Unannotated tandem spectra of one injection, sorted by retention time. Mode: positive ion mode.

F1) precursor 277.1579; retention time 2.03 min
[110.071, 100]
[86.098, 13]
[251.151, 11]
[143.115, 9]
[111.075, 8]
[166.066, 8]
[252.111, 7]
[235.079, 6]
[149.022, 6]
[174.977, 5]
[181.104, 5]

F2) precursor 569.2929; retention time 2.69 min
[323.196, 100]
[353.207, 29]
[324.198, 20]
[371.219, 18]
[196.134, 16]
[389.226, 16]
[164.107, 14]
[230.139, 12]
[210.112, 12]
[245.186, 11]
[212.128, 7]
[392.192, 7]
[533.266, 6]
[551.281, 6]
[372.222, 6]
[354.212, 5]
[325.208, 4]
[178.123, 4]
[276.148, 4]

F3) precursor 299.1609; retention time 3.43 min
[293.080, 100]
[278.058, 78]
[295.097, 60]
[147.124, 48]
[235.076, 22]
[173.103, 19]
[277.085, 17]
[267.101, 17]
[279.060, 16]
[263.069, 14]
[211.086, 14]
[294.083, 14]
[296.099, 12]
[283.107, 11]
[207.080, 10]
[265.086, 9]
[201.054, 9]
[130.096, 9]
[155.093, 7]
[236.078, 7]
[252.077, 7]
[185.070, 7]
[239.082, 7]
[262.059, 6]
[70.067, 6]
[143.117, 6]
[234.069, 6]
[222.071, 6]

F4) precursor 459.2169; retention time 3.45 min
[351.087, 100]
[378.190, 96]
[325.107, 73]
[455.225, 46]
[301.153, 37]
[459.219, 37]
[378.692, 36]
[157.109, 36]
[275.169, 30]
[369.184, 25]
[323.093, 23]
[352.089, 22]
[307.096, 19]
[114.103, 19]
[326.110, 18]
[306.170, 18]
[98.059, 18]
[131.128, 17]
[293.075, 17]
[204.096, 15]
[257.159, 15]
[379.191, 14]
[306.673, 12]
[369.682, 12]
[456.232, 11]
[265.084, 11]
[450.211, 11]
[360.177, 10]

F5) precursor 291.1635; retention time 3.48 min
[278.057, 100]
[157.108, 40]
[131.129, 38]
[235.075, 27]
[267.101, 25]
[263.069, 23]
[114.103, 22]
[279.061, 20]
[277.086, 18]
[201.054, 15]
[207.080, 14]
[98.060, 12]
[265.085, 10]
[252.078, 9]
[262.062, 8]
[236.080, 7]
[250.063, 7]
[175.039, 7]
[234.067, 7]
[253.085, 6]
[72.082, 6]
[147.043, 6]
[280.071, 6]
[264.074, 5]
[249.090, 5]
[268.105, 5]
[222.067, 4]
[212.104, 4]

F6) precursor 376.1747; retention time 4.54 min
[194.080, 100]
[376.177, 51]
[190.122, 35]
[193.049, 18]
[276.162, 14]
[280.154, 13]
[114.054, 12]
[208.133, 10]
[81.035, 10]
[195.083, 9]
[272.127, 8]
[308.153, 7]
[134.058, 6]
[244.136, 6]
[136.040, 5]
[176.070, 5]
[127.043, 5]
[183.098, 5]
[274.105, 5]
[207.099, 5]
[194.046, 5]
[184.114, 5]
[263.125, 5]

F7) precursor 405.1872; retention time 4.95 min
[263.081, 100]
[309.086, 29]
[281.091, 27]
[264.083, 11]
[291.077, 8]
[206.085, 6]
[282.093, 5]
[405.192, 4]

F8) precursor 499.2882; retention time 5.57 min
[499.289, 100]
[337.235, 15]
[427.181, 5]
[496.244, 5]

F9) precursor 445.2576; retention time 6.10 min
[445.256, 100]
[417.262, 64]
[418.261, 22]
[289.145, 5]
[260.067, 4]
[419.265, 4]

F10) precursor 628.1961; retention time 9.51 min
[355.070, 100]
[299.061, 63]
[223.063, 50]
[285.010, 49]
[356.070, 36]
[371.101, 26]
[357.068, 21]
[359.029, 21]
[300.063, 21]
[281.051, 17]
[225.040, 17]
[286.010, 15]
[429.092, 13]
[372.101, 12]
[301.060, 11]
[341.017, 10]
[224.063, 10]
[360.030, 10]
[297.081, 10]
[73.048, 9]
[267.001, 7]
[625.040, 7]
[226.042, 7]
[167.054, 6]
[287.007, 6]
[282.049, 6]
[207.033, 6]
[361.034, 6]

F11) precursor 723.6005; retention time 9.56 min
[723.601, 100]

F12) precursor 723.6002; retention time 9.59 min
[723.601, 100]
[721.467, 1]

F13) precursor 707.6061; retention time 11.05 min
[707.606, 100]
[705.595, 1]

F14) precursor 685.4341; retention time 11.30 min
[685.435, 100]
[237.109, 5]

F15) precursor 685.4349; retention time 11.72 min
[685.436, 100]

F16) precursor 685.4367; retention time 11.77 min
[685.436, 100]

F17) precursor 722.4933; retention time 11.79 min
[685.437, 100]
[686.440, 24]
[607.392, 10]
[551.328, 9]
[495.266, 8]
[663.455, 7]
[608.397, 4]

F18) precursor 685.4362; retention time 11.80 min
[685.436, 100]

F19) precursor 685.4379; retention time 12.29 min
[685.434, 100]
[181.084, 2]

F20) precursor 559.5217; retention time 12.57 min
[559.518, 100]
[557.487, 4]

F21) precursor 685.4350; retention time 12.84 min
[685.436, 100]
[685.595, 3]
[685.559, 3]

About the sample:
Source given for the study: food metagenome
Mass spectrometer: maXis
Study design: A broad survey of food and beverage samples (plant, animal, fungal, complex foods and drinks) profiled by untargeted LC-MS/MS after a standard ethanol extraction. The design is a reference catalogue of many food types rather than a controlled intervention.
Extract: ethanol-water (9:1)
Material: beverage
Setting: liquid
Food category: beverage_alcoholic
Method: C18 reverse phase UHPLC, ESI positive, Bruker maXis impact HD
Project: GFOP - Food - Beverage - Data set 1
